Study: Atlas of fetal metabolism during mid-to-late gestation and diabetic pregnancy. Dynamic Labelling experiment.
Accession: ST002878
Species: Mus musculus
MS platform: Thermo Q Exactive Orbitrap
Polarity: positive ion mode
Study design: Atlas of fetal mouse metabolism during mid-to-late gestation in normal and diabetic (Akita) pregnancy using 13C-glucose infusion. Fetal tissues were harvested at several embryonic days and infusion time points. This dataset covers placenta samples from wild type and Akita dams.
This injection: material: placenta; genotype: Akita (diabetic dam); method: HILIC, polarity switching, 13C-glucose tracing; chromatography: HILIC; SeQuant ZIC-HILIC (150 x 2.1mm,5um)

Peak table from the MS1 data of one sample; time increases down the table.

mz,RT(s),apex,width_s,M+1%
319.160,542,9.6e3,24,-
790.876,542,5.8e3,28,-
280.262,542,3.6e3,27,-
151.086,542,3.5e3,41,-
618.071,545,4.4e4,17,-
617.821,545,4.0e4,21,53
618.197,545,3.3e4,21,-
289.161,545,3.0e4,17,-
351.186,545,2.1e4,14,-
464.233,545,1.9e4,10,-
823.593,545,1.8e4,17,91
618.447,545,1.6e4,17,-
988.511,545,1.2e4,14,-
988.110,545,1.1e4,24,-
988.310,545,1.1e4,21,-
706.653,545,9.2e3,14,-
408.027,549,5.8e4,17,-
492.239,549,2.1e4,17,-
727.120,549,2.1e4,14,-
506.004,549,1.6e4,14,-
402.020,549,1.5e4,14,-
464.023,549,7.4e3,14,-
424.001,549,6.3e3,14,-
277.094,549,6.1e3,88,-
153.053,549,5.6e3,14,-
127.039,552,7.3e4,17,-
225.015,552,5.3e4,17,-
98.984,552,5.3e4,17,-
243.073,552,4.9e4,24,-
305.000,552,3.8e4,17,-
430.009,552,2.1e4,17,-
145.097,552,1.6e4,28,-
265.055,552,1.3e4,24,-
527.986,552,1.3e4,14,-
386.013,552,1.2e4,14,-
278.063,552,1.0e4,14,-
594.809,552,1.0e4,24,-
216.066,552,8.9e3,140,-
326.981,552,7.8e3,14,-
424.958,552,7.7e3,14,-
287.037,552,4.7e3,17,-
80.025,552,3.6e3,20,-
175.082,556,6.7e4,14,-
596.184,556,2.9e4,17,-
207.005,556,2.7e4,17,-
680.923,556,2.5e4,24,-
794.243,556,1.6e4,17,117
375.113,556,1.3e4,14,-
679.351,556,7.2e3,28,-
157.086,556,4.4e3,72,-
291.154,559,8.1e4,17,12
529.983,559,7.4e4,17,-
295.149,559,3.8e4,17,-
681.066,559,3.1e4,21,-
551.965,559,3.0e4,17,-
315.185,559,3.0e4,14,15
596.059,559,2.5e4,24,-
681.209,559,2.5e4,24,-
520.251,559,2.4e4,14,-
595.933,559,2.1e4,24,43
596.309,559,2.0e4,21,-
953.092,559,1.8e4,21,-
681.353,559,1.8e4,28,-
299.084,559,1.5e4,14,-
681.496,559,1.5e4,41,-
794.409,559,1.4e4,21,-
952.891,559,1.3e4,21,-
573.947,559,1.3e4,14,-
680.780,559,1.2e4,17,-
273.143,559,1.1e4,21,-
333.057,559,9.2e3,24,-
681.639,559,9.0e3,21,-
595.808,559,8.8e3,17,-
189.123,559,8.1e3,21,-
953.693,559,7.4e3,14,-
679.637,559,5.0e3,17,-
119.085,559,4.4e3,31,-
225.123,559,4.2e3,72,-
343.190,562,3.2e4,14,-
262.138,562,2.0e4,17,-
448.971,562,1.6e4,14,-
331.146,562,1.4e4,14,-
953.491,562,1.3e4,17,-
953.291,562,1.2e4,24,-
143.118,562,7.8e3,24,-
266.896,562,5.3e3,38,-
306.870,562,3.9e3,48,-
186.911,566,3.2e4,55,-
290.145,566,2.8e4,14,-
234.917,566,1.9e4,42,-
592.806,566,1.8e4,17,46
592.932,566,1.6e4,21,-
97.029,566,1.5e4,35,-
226.904,566,1.5e4,48,-
593.057,566,1.4e4,17,-
242.906,566,1.2e4,62,-
593.182,566,1.1e4,17,-
677.636,566,1.0e4,21,-
677.491,566,9.7e3,17,-
677.350,566,9.6e3,28,-
340.882,566,4.6e3,14,-
130.122,566,3.6e3,24,-
667.226,570,5.7e4,24,30
993.504,570,4.7e4,21,-
325.112,570,4.7e4,24,15
993.303,570,3.8e4,21,30
192.050,570,3.2e4,17,-
487.164,570,2.8e4,24,-
994.105,570,2.4e4,21,-
649.216,570,2.4e4,24,32
220.924,570,1.7e4,69,-
85.029,570,1.6e4,28,-
144.993,570,1.3e4,136,-
711.190,570,1.3e4,24,-
900.295,570,1.3e4,21,-
809.165,570,1.1e4,24,-
342.138,570,1.1e4,21,-
594.683,570,7.6e3,35,-
790.409,570,6.9e3,28,-
76.578,570,6.5e3,14,-
163.060,570,6.2e3,21,-
998.099,570,5.9e3,17,-
202.885,570,5.9e3,55,-
264.888,570,5.1e3,41,-
666.242,570,4.6e3,21,-
790.238,570,4.4e3,21,-
87.044,570,3.6e3,31,-
621.316,573,7.5e4,21,-
828.087,573,6.9e4,21,77
710.361,573,6.3e4,21,-
621.567,573,6.0e4,21,-
993.704,573,5.7e4,17,-
744.079,573,5.2e4,17,-
827.919,573,5.1e4,28,135
621.191,573,5.1e4,21,77
709.645,573,4.8e4,21,51
144.927,573,4.4e4,52,-
993.904,573,3.8e4,21,-
276.154,573,3.7e4,31,-
710.505,573,3.7e4,21,-
304.160,573,3.3e4,17,-
126.022,573,3.0e4,14,-
209.068,573,3.0e4,42,-
621.066,573,2.5e4,21,-
827.751,573,2.3e4,21,79
621.818,573,1.8e4,17,-
445.163,573,1.8e4,52,-
993.102,573,1.5e4,21,-
705.182,573,1.4e4,21,-
831.749,573,1.2e4,14,-
832.083,573,8.5e3,14,-
160.966,573,7.3e3,62,-
234.067,573,7.0e3,21,-
997.898,573,6.7e3,14,-
166.974,573,5.7e3,35,-
202.068,573,5.5e3,31,-
112.115,576,3.5e4,14,-
112.117,576,1.5e4,21,-
565.922,576,1.0e4,24,-
156.948,576,9.5e3,14,-
274.909,576,9.2e3,35,-
831.581,576,8.3e3,21,107
234.064,576,6.0e3,62,-
124.075,576,3.9e3,52,-
404.024,580,4.0e4,17,-
230.963,580,3.6e4,17,-
252.945,580,1.9e4,14,-
426.005,580,1.1e4,14,-
140.994,583,6.7e4,20,-
208.982,583,6.6e4,17,-
260.196,583,4.6e4,20,-
98.984,583,3.5e4,20,-
221.149,583,3.5e4,17,-
327.078,583,2.7e4,14,-
161.128,583,9.6e3,24,-
667.080,587,3.1e4,17,-
308.090,587,3.0e4,20,-
126.091,587,2.0e4,55,-
790.724,587,1.3e4,20,-
870.305,587,9.8e3,40,-
156.102,587,7.0e3,207,-
283.174,587,6.2e3,72,-
108.081,587,6.0e3,159,-
93.070,587,4.8e3,146,-
206.089,587,4.3e3,68,-
711.124,590,8.0e4,13,-
651.113,590,7.9e4,13,-
444.030,590,7.7e4,17,-
755.088,590,6.7e4,17,35
733.106,590,6.3e4,17,36
213.094,590,5.0e4,20,-
679.102,590,4.6e4,20,31
70.570,590,4.6e4,13,-
275.566,590,4.6e4,13,-
298.569,590,4.6e4,13,-
590.088,590,4.2e4,17,-
338.340,590,4.0e4,219,20
348.069,590,4.0e4,20,-
236.072,590,3.7e4,133,-
892.287,590,3.6e4,27,35
